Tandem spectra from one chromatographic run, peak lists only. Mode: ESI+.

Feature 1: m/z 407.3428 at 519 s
mass=86.0958, height=16 / mass=106.9669, height=12 / mass=107.0882, height=12 / mass=110.1043, height=12
mass=148.1088, height=12 / mass=182.0838, height=27 / mass=182.1066, height=15 / mass=184.0732, height=30
mass=251.0732, height=12 / mass=264.2620, height=22 / mass=333.3179, height=12 / mass=369.3935, height=12
mass=405.1729, height=14 / mass=407.3393, height=100

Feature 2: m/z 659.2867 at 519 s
mass=151.1483, height=11 / mass=301.1456, height=11 / mass=379.2778, height=15 / mass=392.0146, height=11
mass=467.2311, height=11 / mass=519.3311, height=12 / mass=521.4598, height=23 / mass=579.9912, height=13
mass=583.2354, height=13 / mass=613.0948, height=11 / mass=639.3055, height=13 / mass=640.3107, height=12
mass=642.3625, height=11 / mass=659.2889, height=100

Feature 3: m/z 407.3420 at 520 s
mass=93.0672, height=10 / mass=107.0903, height=11 / mass=124.9978, height=10 / mass=176.1499, height=10
mass=182.0850, height=12 / mass=183.0924, height=10 / mass=184.0714, height=17 / mass=264.2715, height=20
mass=292.2979, height=10 / mass=344.7672, height=10 / mass=361.2364, height=8 / mass=362.3594, height=8
mass=364.2917, height=8 / mass=407.3420, height=100

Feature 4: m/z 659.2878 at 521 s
mass=160.0820, height=5 / mass=337.0455, height=5 / mass=339.0300, height=5 / mass=365.3021, height=5
mass=388.9747, height=5 / mass=394.0857, height=5 / mass=527.1782, height=9 / mass=583.2469, height=5
mass=638.2977, height=8 / mass=639.3225, height=6 / mass=641.0692, height=5 / mass=649.7298, height=5
mass=657.6124, height=5 / mass=659.2879, height=100

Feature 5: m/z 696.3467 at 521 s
mass=123.1185, height=11 / mass=242.2728, height=11 / mass=337.0314, height=11 / mass=367.2766, height=10
mass=393.0824, height=10 / mass=519.1052, height=10 / mass=526.1627, height=9 / mass=554.3069, height=12
mass=581.2391, height=37 / mass=581.3025, height=14 / mass=582.2456, height=25 / mass=637.3033, height=35
mass=659.2867, height=100 / mass=660.2905, height=20

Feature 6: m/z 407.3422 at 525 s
mass=86.0978, height=5 / mass=87.0986, height=6 / mass=117.9617, height=5 / mass=123.0083, height=4
mass=123.1208, height=5 / mass=125.0050, height=6 / mass=156.1007, height=4 / mass=182.0816, height=5
mass=183.8466, height=4 / mass=184.0755, height=7 / mass=195.0884, height=6 / mass=264.2690, height=12
mass=388.0581, height=4 / mass=407.3424, height=100

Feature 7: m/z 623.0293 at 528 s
mass=240.0192, height=48 / mass=249.2435, height=62 / mass=345.2805, height=53 / mass=352.9427, height=53
mass=415.9753, height=51 / mass=456.9972, height=52 / mass=478.0567, height=59 / mass=539.3052, height=100
mass=540.0067, height=68 / mass=540.9954, height=60 / mass=542.0016, height=51 / mass=565.2979, height=54
mass=621.4267, height=60 / mass=623.0355, height=85

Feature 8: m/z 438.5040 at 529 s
mass=95.0453, height=13 / mass=106.9609, height=12 / mass=121.1021, height=16 / mass=135.1162, height=14
mass=156.1404, height=14 / mass=165.0573, height=13 / mass=215.2614, height=13 / mass=242.2513, height=12
mass=242.2946, height=12 / mass=256.8166, height=12 / mass=280.3000, height=10 / mass=327.3039, height=13
mass=329.2487, height=13 / mass=438.5009, height=100

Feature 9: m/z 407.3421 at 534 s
mass=86.0940, height=19 / mass=97.0419, height=11 / mass=97.0889, height=11 / mass=124.1085, height=7
mass=125.0003, height=12 / mass=184.0730, height=34 / mass=184.1105, height=10 / mass=184.9800, height=8
mass=189.2435, height=11 / mass=250.1920, height=8 / mass=264.2693, height=12 / mass=311.3096, height=11
mass=383.9644, height=9 / mass=407.3404, height=100

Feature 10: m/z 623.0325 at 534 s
mass=102.9208, height=49 / mass=278.7987, height=44 / mass=293.0222, height=47 / mass=331.9505, height=49
mass=391.9674, height=50 / mass=440.8372, height=44 / mass=455.9838, height=48 / mass=475.9868, height=68
mass=521.3489, height=44 / mass=522.3252, height=71 / mass=540.0037, height=100 / mass=558.0120, height=65
mass=575.2567, height=46 / mass=623.0361, height=94

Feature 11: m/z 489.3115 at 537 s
mass=93.0672, height=13 / mass=108.0511, height=14 / mass=151.1435, height=17 / mass=157.1055, height=16
mass=161.1375, height=15 / mass=172.0845, height=12 / mass=208.1435, height=14 / mass=323.2416, height=13
mass=328.8229, height=13 / mass=346.2675, height=15 / mass=369.3402, height=12 / mass=428.3232, height=17
mass=456.2794, height=12 / mass=489.3096, height=100

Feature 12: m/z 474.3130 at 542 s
mass=91.9782, height=9 / mass=111.1163, height=9 / mass=132.9941, height=11 / mass=250.0631, height=39
mass=279.0613, height=9 / mass=306.1240, height=61 / mass=307.1300, height=16 / mass=362.1866, height=100
mass=363.1897, height=17 / mass=364.9868, height=9 / mass=403.2283, height=10 / mass=418.2556, height=9
mass=471.3260, height=18 / mass=472.3717, height=9

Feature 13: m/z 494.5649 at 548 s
mass=88.0752, height=5 / mass=116.1099, height=6 / mass=126.0560, height=6 / mass=184.0698, height=5
mass=238.9517, height=5 / mass=240.2656, height=5 / mass=273.1619, height=5 / mass=291.1945, height=4
mass=298.0905, height=5 / mass=334.8627, height=5 / mass=390.0964, height=5 / mass=413.7741, height=5
mass=492.5457, height=6 / mass=494.5644, height=100

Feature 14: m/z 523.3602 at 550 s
mass=176.1288, height=24 / mass=184.0728, height=30 / mass=199.9181, height=26 / mass=226.9802, height=31
mass=305.2403, height=28 / mass=313.3264, height=25 / mass=381.2888, height=36 / mass=383.3415, height=25
mass=384.1320, height=28 / mass=391.3694, height=24 / mass=481.2513, height=100 / mass=481.3100, height=29
mass=482.2524, height=65 / mass=523.3535, height=80

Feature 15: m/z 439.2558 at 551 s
mass=177.9698, height=100 / mass=209.1858, height=91 / mass=282.3182, height=78 / mass=333.2061, height=75
mass=365.3626, height=63 / mass=381.2991, height=65 / mass=390.3674, height=63 / mass=396.0553, height=72
mass=399.2661, height=75 / mass=400.1802, height=62 / mass=436.3040, height=65 / mass=436.3995, height=91
mass=437.1908, height=91 / mass=439.2528, height=60

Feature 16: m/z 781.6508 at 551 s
mass=166.1570, height=7 / mass=175.0963, height=7 / mass=256.1732, height=7 / mass=422.3173, height=7
mass=423.3448, height=100 / mass=424.3472, height=26 / mass=425.3489, height=15 / mass=445.2642, height=8
mass=465.2697, height=8 / mass=597.3195, height=8 / mass=613.6017, height=7 / mass=684.8647, height=8
mass=713.5468, height=8 / mass=722.4632, height=11

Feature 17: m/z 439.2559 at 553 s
mass=110.0938, height=51 / mass=124.1173, height=51 / mass=141.1030, height=49 / mass=176.0681, height=75
mass=182.1172, height=46 / mass=222.1337, height=67 / mass=269.1584, height=51 / mass=282.3246, height=42
mass=299.2374, height=45 / mass=352.2108, height=42 / mass=357.1373, height=47 / mass=391.3181, height=50
mass=437.2342, height=100 / mass=437.3562, height=43

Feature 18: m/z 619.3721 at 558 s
mass=95.0839, height=55 / mass=247.9271, height=54 / mass=290.0017, height=57 / mass=354.9697, height=54
mass=415.9809, height=56 / mass=445.0378, height=57 / mass=476.0058, height=57 / mass=514.3423, height=58
mass=531.3496, height=64 / mass=532.3425, height=62 / mass=540.0072, height=100 / mass=616.5688, height=60
mass=617.4667, height=60 / mass=619.3678, height=85

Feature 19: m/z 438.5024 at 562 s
mass=85.0991, height=14 / mass=88.0752, height=13 / mass=120.0803, height=16 / mass=137.1292, height=12
mass=187.0624, height=14 / mass=233.1977, height=16 / mass=241.1045, height=14 / mass=245.1182, height=13
mass=276.1269, height=12 / mass=295.3271, height=12 / mass=374.3156, height=14 / mass=377.3754, height=12
mass=420.4323, height=15 / mass=438.5043, height=100

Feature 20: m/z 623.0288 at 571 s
mass=80.9481, height=38 / mass=83.0848, height=36 / mass=98.1043, height=40 / mass=119.0826, height=42
mass=123.1185, height=53 / mass=264.2665, height=39 / mass=305.9703, height=43 / mass=351.9725, height=35
mass=393.9615, height=44 / mass=413.2772, height=35 / mass=465.9948, height=38 / mass=477.9863, height=37
mass=540.0030, height=100 / mass=623.0317, height=40

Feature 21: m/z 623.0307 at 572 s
mass=87.0447, height=55 / mass=149.9509, height=50 / mass=161.1300, height=53 / mass=198.0788, height=50
mass=331.9469, height=47 / mass=354.9588, height=48 / mass=365.1237, height=50 / mass=439.4033, height=48
mass=458.9928, height=60 / mass=476.0079, height=51 / mass=503.0939, height=50 / mass=558.0078, height=74
mass=620.3663, height=49 / mass=623.0380, height=100

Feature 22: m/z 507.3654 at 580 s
mass=95.0975, height=18 / mass=117.0544, height=19 / mass=132.1061, height=40 / mass=256.2730, height=30
mass=257.2657, height=20 / mass=258.3094, height=18 / mass=314.2806, height=18 / mass=383.8869, height=19
mass=393.3345, height=19 / mass=421.9703, height=19 / mass=474.3653, height=20 / mass=501.9439, height=20
mass=505.3978, height=31 / mass=507.3645, height=100

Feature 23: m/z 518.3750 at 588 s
mass=87.0429, height=8 / mass=123.9116, height=8 / mass=211.0935, height=7 / mass=249.0664, height=14
mass=305.1291, height=15 / mass=306.1303, height=10 / mass=361.1932, height=100 / mass=362.1967, height=16
mass=417.2565, height=29 / mass=418.2581, height=18 / mass=448.2981, height=7 / mass=473.3195, height=7
mass=474.3236, height=12 / mass=515.3578, height=14

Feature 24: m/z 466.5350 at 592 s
mass=71.9993, height=14 / mass=118.0870, height=11 / mass=145.0479, height=11 / mass=179.1281, height=12
mass=184.0758, height=11 / mass=184.8857, height=11 / mass=215.1827, height=11 / mass=219.1078, height=12
mass=240.2659, height=11 / mass=294.3171, height=12 / mass=329.1477, height=12 / mass=346.3234, height=12
mass=450.4306, height=11 / mass=466.5315, height=100

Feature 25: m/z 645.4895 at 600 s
mass=99.0874, height=12 / mass=108.0843, height=18 / mass=115.9667, height=15 / mass=121.0124, height=13
mass=127.1522, height=12 / mass=162.9951, height=14 / mass=251.0925, height=15 / mass=347.2415, height=11
mass=353.2420, height=13 / mass=369.1841, height=13 / mass=416.2775, height=14 / mass=603.3940, height=14
mass=643.4639, height=12 / mass=645.4896, height=100

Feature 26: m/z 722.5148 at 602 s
mass=87.0443, height=37 / mass=145.0850, height=32 / mass=175.1322, height=25 / mass=200.1215, height=100
mass=203.1282, height=55 / mass=204.1351, height=33 / mass=229.1461, height=43 / mass=233.1736, height=33
mass=258.1593, height=32 / mass=261.1704, height=29 / mass=349.2518, height=25 / mass=533.3353, height=24
mass=545.3669, height=27 / mass=685.4320, height=27

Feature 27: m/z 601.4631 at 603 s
mass=106.0602, height=12 / mass=146.9090, height=13 / mass=169.1453, height=12 / mass=180.9871, height=11
mass=250.2016, height=13 / mass=254.8292, height=14 / mass=309.2894, height=13 / mass=372.2340, height=13
mass=381.2081, height=13 / mass=423.2208, height=17 / mass=454.2859, height=12 / mass=597.5385, height=12
mass=599.4321, height=12 / mass=601.4653, height=100

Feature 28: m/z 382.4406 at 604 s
mass=81.0697, height=8 / mass=95.0840, height=8 / mass=97.1008, height=8 / mass=130.1554, height=8
mass=130.1735, height=8 / mass=134.0922, height=8 / mass=165.1364, height=9 / mass=178.1716, height=8
mass=240.2197, height=9 / mass=284.2892, height=8 / mass=324.3316, height=8 / mass=380.2038, height=9
mass=380.2941, height=10 / mass=382.4414, height=100

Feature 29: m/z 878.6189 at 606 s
mass=252.2622, height=12 / mass=264.2675, height=48 / mass=272.2576, height=26 / mass=506.4899, height=22
mass=518.4918, height=62 / mass=519.4937, height=26 / mass=520.5155, height=16 / mass=527.8418, height=12
mass=536.5030, height=100 / mass=537.5026, height=23 / mass=650.2415, height=11 / mass=698.5573, height=17
mass=699.5588, height=15 / mass=860.5945, height=17

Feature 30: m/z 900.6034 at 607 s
mass=117.0881, height=11 / mass=133.0835, height=12 / mass=173.1160, height=11 / mass=231.1623, height=12
mass=413.0064, height=11 / mass=455.3415, height=14 / mass=595.0870, height=12 / mass=610.3862, height=14
mass=643.5323, height=11 / mass=669.4298, height=12 / mass=720.4506, height=12 / mass=875.3131, height=11
mass=886.6294, height=12 / mass=900.5988, height=100

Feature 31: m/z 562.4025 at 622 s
mass=281.2945, height=28 / mass=282.2787, height=92 / mass=299.3043, height=26 / mass=309.3263, height=18
mass=310.3105, height=100 / mass=311.3171, height=17 / mass=327.3380, height=19 / mass=328.3379, height=16
mass=363.1711, height=56 / mass=364.1774, height=18 / mass=419.2338, height=28 / mass=515.3223, height=15
mass=560.3815, height=13 / mass=560.5228, height=13

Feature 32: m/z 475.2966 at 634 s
mass=109.0994, height=15 / mass=148.1212, height=17 / mass=184.8939, height=18 / mass=231.2049, height=15
mass=251.0452, height=100 / mass=252.0502, height=15 / mass=307.1085, height=36 / mass=309.1011, height=17
mass=363.1703, height=45 / mass=388.2854, height=15 / mass=436.9902, height=16 / mass=473.1372, height=21
mass=473.3081, height=25 / mass=473.4312, height=15

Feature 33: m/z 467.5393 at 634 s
mass=129.8382, height=27 / mass=142.0897, height=27 / mass=145.0958, height=28 / mass=177.1702, height=28
mass=183.0766, height=28 / mass=228.2378, height=41 / mass=254.2238, height=33 / mass=311.0683, height=31
mass=322.3478, height=52 / mass=326.3074, height=65 / mass=343.8273, height=28 / mass=365.7623, height=31
mass=465.4892, height=31 / mass=467.5404, height=100

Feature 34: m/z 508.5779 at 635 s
mass=133.0906, height=54 / mass=210.9784, height=48 / mass=246.8521, height=47 / mass=254.2838, height=50
mass=256.2638, height=100 / mass=270.3159, height=54 / mass=278.9788, height=47 / mass=282.2973, height=53
mass=283.1779, height=63 / mass=284.2875, height=62 / mass=334.8053, height=51 / mass=378.3808, height=50
mass=449.7984, height=57 / mass=506.5290, height=50

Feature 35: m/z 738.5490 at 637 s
mass=184.0700, height=8 / mass=200.1235, height=7 / mass=255.0261, height=8 / mass=294.9380, height=8
mass=295.1941, height=7 / mass=318.3002, height=9 / mass=337.2243, height=7 / mass=409.1858, height=8
mass=483.4358, height=7 / mass=562.2539, height=8 / mass=735.4517, height=15 / mass=735.5179, height=11
mass=736.4524, height=10 / mass=738.5496, height=100

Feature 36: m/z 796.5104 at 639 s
mass=87.0410, height=12 / mass=132.0970, height=10 / mass=184.0756, height=14 / mass=215.1388, height=13
mass=225.1096, height=12 / mass=457.2505, height=10 / mass=536.3016, height=12 / mass=661.4410, height=11
mass=664.4504, height=10 / mass=738.5476, height=100 / mass=739.5543, height=38 / mass=740.5587, height=27
mass=793.4947, height=18 / mass=794.5022, height=22

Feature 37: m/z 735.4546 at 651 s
mass=122.9375, height=73 / mass=141.1337, height=93 / mass=184.8881, height=91 / mass=197.0754, height=81
mass=218.1727, height=67 / mass=261.1443, height=75 / mass=286.3033, height=73 / mass=293.6963, height=68
mass=326.7892, height=70 / mass=337.9726, height=73 / mass=595.4939, height=70 / mass=607.3691, height=78
mass=693.4485, height=69 / mass=735.4588, height=100

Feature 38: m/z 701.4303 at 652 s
mass=63.9444, height=6 / mass=87.0459, height=11 / mass=115.0736, height=6 / mass=132.0993, height=6
mass=200.1237, height=7 / mass=226.9567, height=9 / mass=264.2709, height=26 / mass=265.2646, height=7
mass=278.9188, height=6 / mass=319.2551, height=7 / mass=341.2190, height=7 / mass=399.2413, height=6
mass=698.9622, height=7 / mass=701.4306, height=100

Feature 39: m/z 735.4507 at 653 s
mass=133.0882, height=43 / mass=188.0181, height=30 / mass=200.9625, height=36 / mass=221.1576, height=26
mass=242.2822, height=27 / mass=256.8261, height=26 / mass=374.9354, height=26 / mass=391.2325, height=26
mass=403.7477, height=26 / mass=677.5244, height=34 / mass=690.5425, height=28 / mass=704.6708, height=29
mass=716.7798, height=30 / mass=735.4607, height=100

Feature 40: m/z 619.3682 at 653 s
mass=134.0186, height=20 / mass=134.9984, height=22 / mass=170.8768, height=22 / mass=192.1338, height=19
mass=245.9377, height=21 / mass=310.3148, height=35 / mass=311.2961, height=20 / mass=340.3124, height=19
mass=543.4703, height=20 / mass=559.5111, height=35 / mass=563.6078, height=23 / mass=616.5920, height=37
mass=617.5869, height=19 / mass=619.3675, height=100

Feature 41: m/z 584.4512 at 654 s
mass=107.0842, height=74 / mass=135.0005, height=94 / mass=281.2971, height=100 / mass=372.2377, height=82
mass=384.3420, height=81 / mass=385.3877, height=76 / mass=392.1014, height=76 / mass=429.3398, height=73
mass=469.1883, height=71 / mass=518.7064, height=74 / mass=537.5219, height=71 / mass=582.3731, height=71
mass=582.4355, height=71 / mass=582.4786, height=69

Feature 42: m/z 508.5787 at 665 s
mass=126.1255, height=13 / mass=130.1373, height=15 / mass=227.2504, height=12 / mass=240.2722, height=11
mass=242.2896, height=18 / mass=243.2456, height=12 / mass=256.2661, height=12 / mass=334.8125, height=16
mass=401.2355, height=12 / mass=420.3351, height=12 / mass=424.8055, height=11 / mass=479.5408, height=13
mass=505.4557, height=12 / mass=508.5800, height=100

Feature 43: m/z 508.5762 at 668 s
mass=102.0917, height=15 / mass=150.0239, height=16 / mass=206.8928, height=15 / mass=211.1658, height=17
mass=227.7988, height=15 / mass=256.2621, height=37 / mass=270.7101, height=18 / mass=284.2967, height=29
mass=288.1835, height=20 / mass=308.3341, height=20 / mass=402.2390, height=17 / mass=405.2987, height=15
mass=506.5640, height=28 / mass=508.5776, height=100

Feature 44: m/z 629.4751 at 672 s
mass=82.9472, height=14 / mass=115.0799, height=14 / mass=212.1114, height=13 / mass=254.9879, height=14
mass=258.8208, height=13 / mass=260.9454, height=13 / mass=313.0132, height=14 / mass=313.2700, height=21
mass=350.8546, height=15 / mass=417.2469, height=15 / mass=472.3025, height=13 / mass=572.6950, height=13
mass=606.3071, height=14 / mass=629.4726, height=100

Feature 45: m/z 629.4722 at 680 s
mass=162.9011, height=10 / mass=313.2686, height=11 / mass=317.2077, height=13 / mass=318.2327, height=9
mass=349.2256, height=10 / mass=351.2628, height=10 / mass=403.3121, height=9 / mass=406.3277, height=9
mass=462.9274, height=9 / mass=535.8550, height=9 / mass=561.3208, height=9 / mass=586.5109, height=9
mass=627.3784, height=11 / mass=629.4740, height=100

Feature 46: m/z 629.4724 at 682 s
mass=135.0010, height=10 / mass=176.0626, height=10 / mass=212.2527, height=10 / mass=218.9205, height=9
mass=284.8182, height=10 / mass=302.6683, height=9 / mass=303.2115, height=9 / mass=317.2121, height=16
mass=373.2296, height=11 / mass=374.2225, height=9 / mass=589.2714, height=10 / mass=590.3431, height=9
mass=627.3543, height=19 / mass=629.4712, height=100

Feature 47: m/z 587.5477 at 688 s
mass=111.1161, height=14 / mass=138.9062, height=15 / mass=144.9830, height=14 / mass=145.9972, height=18
mass=156.9858, height=15 / mass=189.1779, height=14 / mass=204.0625, height=13 / mass=246.9951, height=13
mass=254.9115, height=14 / mass=256.9053, height=14 / mass=260.0789, height=19 / mass=403.2838, height=13
mass=545.3895, height=16 / mass=587.5481, height=100

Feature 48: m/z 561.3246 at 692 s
mass=80.9479, height=12 / mass=91.0531, height=15 / mass=125.0226, height=16 / mass=184.8990, height=11
mass=217.0877, height=16 / mass=265.2723, height=11 / mass=282.2765, height=23 / mass=284.3089, height=11
mass=310.3132, height=32 / mass=357.1563, height=17 / mass=559.3773, height=42 / mass=559.4362, height=18
mass=559.5170, height=100 / mass=561.3264, height=42

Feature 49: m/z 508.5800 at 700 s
mass=162.9926, height=11 / mass=221.1546, height=11 / mass=226.9477, height=13 / mass=228.2342, height=17
mass=241.2714, height=10 / mass=254.2789, height=13 / mass=257.2787, height=11 / mass=283.2626, height=18
mass=285.2990, height=11 / mass=455.5201, height=10 / mass=470.3694, height=11 / mass=506.5268, height=18
mass=506.5713, height=15 / mass=508.5798, height=100

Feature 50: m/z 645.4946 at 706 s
mass=89.0575, height=8 / mass=158.9653, height=9 / mass=211.1024, height=8 / mass=254.8168, height=9
mass=320.8698, height=9 / mass=417.2271, height=8 / mass=499.3648, height=10 / mass=539.6216, height=9
mass=560.4976, height=9 / mass=576.4903, height=13 / mass=608.4203, height=100 / mass=608.8312, height=8
mass=609.4236, height=21 / mass=643.4941, height=12

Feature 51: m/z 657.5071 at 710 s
mass=119.0826, height=11 / mass=235.1080, height=9 / mass=252.2422, height=9 / mass=256.1638, height=9
mass=311.2924, height=10 / mass=311.8959, height=8 / mass=319.1306, height=9 / mass=327.2029, height=8
mass=339.2789, height=8 / mass=377.0204, height=8 / mass=377.2616, height=13 / mass=524.1673, height=10
mass=585.9961, height=10 / mass=657.5058, height=100

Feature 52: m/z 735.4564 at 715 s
mass=87.0447, height=12 / mass=158.9647, height=10 / mass=214.8997, height=11 / mass=477.3574, height=10
mass=567.3937, height=10 / mass=573.3516, height=11 / mass=576.4879, height=11 / mass=596.5039, height=11
mass=603.4129, height=16 / mass=673.3392, height=10 / mass=675.5126, height=11 / mass=732.5602, height=11
mass=733.8082, height=13 / mass=735.4524, height=100

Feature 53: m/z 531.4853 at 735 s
mass=96.9226, height=12 / mass=158.9647, height=16 / mass=208.8887, height=12 / mass=213.1635, height=15
mass=216.9209, height=11 / mass=222.0214, height=12 / mass=236.2279, height=11 / mass=266.8255, height=11
mass=292.0194, height=14 / mass=359.8288, height=11 / mass=372.7519, height=11 / mass=528.5452, height=13
mass=529.3765, height=13 / mass=531.4887, height=100

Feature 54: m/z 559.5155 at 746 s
mass=132.9849, height=13 / mass=134.9993, height=12 / mass=141.0890, height=14 / mass=158.9622, height=16
mass=172.1158, height=13 / mass=201.9329, height=14 / mass=203.0757, height=15 / mass=210.8856, height=12
mass=451.2321, height=13 / mass=515.3229, height=18 / mass=516.3388, height=16 / mass=517.3176, height=13
mass=543.9147, height=15 / mass=559.5172, height=100

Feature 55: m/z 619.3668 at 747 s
mass=80.9462, height=15 / mass=82.9454, height=17 / mass=109.8938, height=14 / mass=158.9637, height=14
mass=208.8899, height=14 / mass=256.2677, height=15 / mass=268.9958, height=17 / mass=444.9374, height=14
mass=539.9937, height=13 / mass=573.3528, height=24 / mass=601.3445, height=14 / mass=617.3110, height=14
mass=617.3950, height=20 / mass=619.3676, height=100

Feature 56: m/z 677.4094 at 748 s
mass=142.9486, height=15 / mass=208.8871, height=11 / mass=417.0969, height=13 / mass=453.2953, height=13
mass=477.3836, height=12 / mass=495.2727, height=11 / mass=511.2906, height=13 / mass=557.4799, height=12
mass=560.4946, height=12 / mass=607.3846, height=13 / mass=613.4951, height=16 / mass=675.0324, height=12
mass=675.5334, height=19 / mass=677.4058, height=100

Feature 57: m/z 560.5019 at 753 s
mass=175.0306, height=4 / mass=241.0861, height=3 / mass=280.2714, height=4 / mass=360.2174, height=3
mass=394.4235, height=4 / mass=460.1560, height=4 / mass=469.3195, height=4 / mass=472.9983, height=4
mass=513.3242, height=3 / mass=516.3174, height=5 / mass=518.3265, height=4 / mass=524.6817, height=3
mass=544.4922, height=4 / mass=560.5028, height=100

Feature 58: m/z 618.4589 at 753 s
mass=80.9481, height=11 / mass=82.9418, height=8 / mass=122.0950, height=9 / mass=235.1294, height=12
mass=284.2941, height=11 / mass=376.9779, height=9 / mass=415.1018, height=10 / mass=416.1312, height=9
mass=560.5031, height=100 / mass=560.5848, height=9 / mass=561.4990, height=46 / mass=561.5383, height=14
mass=573.3628, height=8 / mass=615.5770, height=26

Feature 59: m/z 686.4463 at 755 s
mass=87.0448, height=9 / mass=157.1207, height=7 / mass=162.0449, height=7 / mass=203.1298, height=7
mass=204.0374, height=7 / mass=205.1149, height=7 / mass=215.1711, height=8 / mass=221.1370, height=7
mass=284.2961, height=8 / mass=560.5005, height=100 / mass=561.5040, height=33 / mass=562.5121, height=9
mass=645.4105, height=8 / mass=684.5798, height=7

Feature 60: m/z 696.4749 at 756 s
mass=87.0428, height=8 / mass=242.2848, height=5 / mass=311.3481, height=6 / mass=341.2072, height=6
mass=408.8838, height=6 / mass=457.1711, height=7 / mass=466.2991, height=7 / mass=533.0008, height=5
mass=534.3279, height=7 / mass=560.4985, height=100 / mass=561.5043, height=30 / mass=562.5037, height=13
mass=620.9011, height=6 / mass=694.4171, height=7

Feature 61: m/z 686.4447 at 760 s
mass=85.0622, height=10 / mass=101.0957, height=9 / mass=139.0724, height=9 / mass=174.1503, height=10
mass=316.1893, height=9 / mass=394.2410, height=9 / mass=399.2258, height=11 / mass=508.9278, height=9
mass=533.3490, height=11 / mass=560.5015, height=100 / mass=561.5043, height=36 / mass=562.4973, height=20
mass=563.5269, height=10 / mass=686.4374, height=11

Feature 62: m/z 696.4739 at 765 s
mass=87.0421, height=7 / mass=145.0858, height=7 / mass=200.1231, height=9 / mass=203.1292, height=11
mass=278.0787, height=8 / mass=320.9578, height=9 / mass=395.2798, height=7 / mass=439.2605, height=7
mass=482.9798, height=7 / mass=532.8993, height=8 / mass=560.4987, height=100 / mass=561.5039, height=12
mass=592.9930, height=8 / mass=639.4875, height=8

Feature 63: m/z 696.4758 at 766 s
mass=90.9732, height=14 / mass=292.2019, height=14 / mass=311.2877, height=17 / mass=332.8387, height=14
mass=403.9576, height=16 / mass=442.1434, height=14 / mass=531.4402, height=14 / mass=560.4979, height=100
mass=561.4990, height=39 / mass=639.4988, height=20 / mass=640.4872, height=16 / mass=670.9045, height=14
mass=693.0176, height=14 / mass=694.5046, height=14

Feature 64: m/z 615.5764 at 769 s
mass=148.0356, height=13 / mass=165.0282, height=13 / mass=210.0454, height=13 / mass=216.9199, height=20
mass=293.1094, height=12 / mass=295.0901, height=13 / mass=300.9650, height=14 / mass=413.0004, height=13
mass=481.2630, height=13 / mass=487.3085, height=17 / mass=523.5958, height=13 / mass=560.5002, height=28
mass=561.5079, height=17 / mass=615.5740, height=100

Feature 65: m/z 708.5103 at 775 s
mass=439.2009, height=9 / mass=440.2073, height=8 / mass=495.2642, height=54 / mass=496.2686, height=17
mass=551.3289, height=86 / mass=552.3317, height=42 / mass=553.3334, height=8 / mass=607.3903, height=100
mass=608.3943, height=48 / mass=609.3944, height=7 / mass=663.4523, height=96 / mass=664.4585, height=43
mass=665.4610, height=11 / mass=708.5012, height=5

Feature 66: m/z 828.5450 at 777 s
mass=82.9437, height=9 / mass=109.0225, height=8 / mass=124.0866, height=15 / mass=163.0945, height=8
mass=165.1128, height=16 / mass=166.0972, height=100 / mass=167.1003, height=25 / mass=169.1248, height=8
mass=373.2823, height=7 / mass=552.3342, height=9 / mass=663.4402, height=10 / mass=685.4333, height=15
mass=686.4413, height=12 / mass=702.4282, height=8

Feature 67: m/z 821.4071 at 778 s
mass=158.0959, height=9 / mass=158.1584, height=12 / mass=165.1079, height=11 / mass=166.0953, height=9
mass=176.0627, height=10 / mass=184.0753, height=10 / mass=200.1291, height=11 / mass=203.1349, height=10
mass=216.9206, height=8 / mass=244.1633, height=10 / mass=685.4333, height=100 / mass=686.4396, height=37
mass=702.4017, height=8 / mass=764.6012, height=9

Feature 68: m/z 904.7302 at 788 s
mass=100.0853, height=8 / mass=124.0978, height=9 / mass=242.2845, height=100 / mass=243.1190, height=9
mass=243.2888, height=15 / mass=244.2876, height=8 / mass=430.9119, height=8 / mass=445.1565, height=8
mass=572.7679, height=9 / mass=607.3941, height=8 / mass=626.8266, height=9 / mass=663.4547, height=16
mass=664.4648, height=8 / mass=904.7329, height=10

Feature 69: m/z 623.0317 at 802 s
mass=204.8557, height=45 / mass=227.9337, height=39 / mass=257.1955, height=43 / mass=270.9783, height=38
mass=288.9499, height=38 / mass=298.9730, height=48 / mass=393.9688, height=38 / mass=457.9709, height=45
mass=475.9882, height=65 / mass=540.0089, height=86 / mass=542.0526, height=40 / mass=558.0090, height=47
mass=589.0747, height=42 / mass=623.0311, height=100

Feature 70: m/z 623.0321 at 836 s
mass=274.9343, height=17 / mass=290.0052, height=17 / mass=393.9655, height=25 / mass=415.9670, height=22
mass=455.9781, height=22 / mass=456.0417, height=14 / mass=475.9932, height=24 / mass=477.9873, height=39
mass=478.9861, height=21 / mass=540.0032, height=81 / mass=541.0010, height=19 / mass=558.0153, height=30
mass=564.3107, height=14 / mass=623.0319, height=100

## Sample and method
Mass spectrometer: maXis
Study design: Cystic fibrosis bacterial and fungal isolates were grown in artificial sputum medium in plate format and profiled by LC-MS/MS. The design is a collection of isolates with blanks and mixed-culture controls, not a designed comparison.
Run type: blank
Dataset: CF Strains ASM Media
